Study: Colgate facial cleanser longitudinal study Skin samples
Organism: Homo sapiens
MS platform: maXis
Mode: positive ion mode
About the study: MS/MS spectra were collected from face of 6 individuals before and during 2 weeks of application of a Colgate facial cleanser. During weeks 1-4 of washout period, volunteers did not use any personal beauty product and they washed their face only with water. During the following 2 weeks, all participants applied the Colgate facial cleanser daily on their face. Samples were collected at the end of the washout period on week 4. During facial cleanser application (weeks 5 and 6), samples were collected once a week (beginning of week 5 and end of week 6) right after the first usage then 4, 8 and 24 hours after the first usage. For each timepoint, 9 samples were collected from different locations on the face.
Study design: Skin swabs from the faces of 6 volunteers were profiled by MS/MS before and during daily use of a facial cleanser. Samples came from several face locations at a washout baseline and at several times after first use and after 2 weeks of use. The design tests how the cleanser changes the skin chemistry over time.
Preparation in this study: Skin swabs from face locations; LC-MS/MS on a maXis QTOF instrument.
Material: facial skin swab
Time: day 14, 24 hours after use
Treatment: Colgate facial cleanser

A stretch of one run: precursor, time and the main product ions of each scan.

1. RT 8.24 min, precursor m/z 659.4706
**> 30 %** 161.1176 177.1122 185.0985 283.1754 653.4568 657.4571 659.4773
**5–30 %** 81.0321 133.0831 451.3491

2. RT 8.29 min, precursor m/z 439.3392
**> 30 %** 439.3397
**5–30 %** 97.0694 229.1183 229.1956 353.1629 423.3336 423.3614 437.3335
**≤ 5 %** 281.2532 297.2603

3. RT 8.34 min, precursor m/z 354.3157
**> 30 %** 313.2940 331.3016
**5–30 %** 111.0456 131.0956 135.1175 139.1524 147.0890 177.0986 195.1006 257.2262

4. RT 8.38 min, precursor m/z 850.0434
**> 30 %** 808.0007 850.0511
**5–30 %** 543.9706 564.9987 583.9764 655.9746 676.0057 695.9947 809.0040 847.5787

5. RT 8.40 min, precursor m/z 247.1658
**> 30 %** 124.0877
**5–30 %** 125.0965 165.1121 229.1716

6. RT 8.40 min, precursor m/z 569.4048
**> 30 %** 569.4047
**≤ 5 %** 140.9562 166.1291 301.2843 318.3430 322.2398 430.3204 471.3121 552.5570 567.4329

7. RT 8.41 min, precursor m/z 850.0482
**> 30 %** 807.9960 850.0472
**5–30 %** 129.0540 226.9295 236.9657 357.9641 462.2751 675.9598 675.9915 808.9945

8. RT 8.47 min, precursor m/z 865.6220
**> 30 %** 865.6211
**5–30 %** 99.0864 213.1850 217.1199 393.2918 413.2645 475.3448 475.3729 477.3654 863.5923

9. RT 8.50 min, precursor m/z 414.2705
**> 30 %** 119.0868 147.1195 159.1174 160.1218 161.1371 175.1512 187.1472 231.9320 395.3588 414.2721

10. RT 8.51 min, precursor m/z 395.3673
**> 30 %** 395.3724
**5–30 %** 97.1037 121.0980 133.1024 143.0853 145.1049 173.1307 187.1351 315.3165 393.2235

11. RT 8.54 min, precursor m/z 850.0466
**> 30 %** 808.0018 850.0479
**5–30 %** 281.2367 319.9313 357.9541 543.9717 563.9731 675.9793 809.0087 847.5510

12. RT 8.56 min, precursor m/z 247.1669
**> 30 %** 124.0858
**5–30 %** 132.1715 190.1128 204.0713 206.1337

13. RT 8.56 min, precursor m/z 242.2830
**> 30 %** 242.2828
**5–30 %** 241.1357 242.1114

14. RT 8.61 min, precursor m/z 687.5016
**> 30 %** 687.4964
**5–30 %** 87.0464 101.0666 102.0987 113.1315 209.0869 233.1776 319.2231 457.2795 685.4609

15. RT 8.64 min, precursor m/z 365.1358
**> 30 %** 365.1389
**5–30 %** 95.0874 98.9780 117.0906 121.1007 137.0637 149.0268 347.3211 363.2133 363.2925

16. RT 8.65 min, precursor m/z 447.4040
**> 30 %** 255.2714 313.3163 447.4090
**5–30 %** 117.0894 125.1308 127.1450 137.0931 141.1623 195.1231 197.2273

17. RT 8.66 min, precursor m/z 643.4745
**> 30 %** 643.4819
**5–30 %** 83.0908 171.1255 281.2473 361.2380 627.4933 641.4220 641.4510
**≤ 5 %** 117.0913 539.8379

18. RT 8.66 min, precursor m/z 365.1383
**> 30 %** 365.1395
**5–30 %** 183.1067 193.0851 203.1815 240.1396 243.1004 307.2614 309.2287 363.1818 363.2204

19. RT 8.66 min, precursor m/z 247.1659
**> 30 %** 124.0893 247.1688
**5–30 %** 125.0905 148.0871

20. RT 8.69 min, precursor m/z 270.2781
**> 30 %** 270.2809
**5–30 %** 251.2023

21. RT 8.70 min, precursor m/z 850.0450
**> 30 %** 808.0120
**5–30 %** 216.9619 324.9363 543.9752 655.9834 675.9921 809.0151 810.0547 847.5754 847.6295

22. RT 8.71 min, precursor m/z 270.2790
**> 30 %** 270.2823
**5–30 %** 93.0696 225.1835 227.1257 240.2288
**≤ 5 %** 243.2332

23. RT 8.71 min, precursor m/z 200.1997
**> 30 %** 200.2030
**5–30 %** 116.0962
**≤ 5 %** 143.1021

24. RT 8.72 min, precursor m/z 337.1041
**> 30 %** 321.3202 337.1043
**5–30 %** 81.0641 107.0806 114.0908 159.1198 280.2452 317.2009 318.0244 335.2271

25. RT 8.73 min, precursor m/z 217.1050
**> 30 %** 217.1041
**5–30 %** 198.1989

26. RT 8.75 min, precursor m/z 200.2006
**> 30 %** 200.1979
**5–30 %** 200.0773 200.0897

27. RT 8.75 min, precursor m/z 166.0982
**> 30 %** 166.0954
**5–30 %** 124.0818 125.0791 139.0716

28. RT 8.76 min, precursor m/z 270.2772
**> 30 %** 270.2746
**5–30 %** 109.1038 209.1089 235.2182 251.2360
**≤ 5 %** 240.2533

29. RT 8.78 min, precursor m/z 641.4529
**> 30 %** 97.0643 129.0547 157.1194 161.1418 175.1380 189.0865 233.1681 412.4581 638.4938 639.4458

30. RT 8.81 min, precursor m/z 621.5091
**> 30 %** 621.5054
**5–30 %** 185.1498 233.1684 253.2121 290.0094 330.8900 333.1742 618.4486 619.3724 619.4420
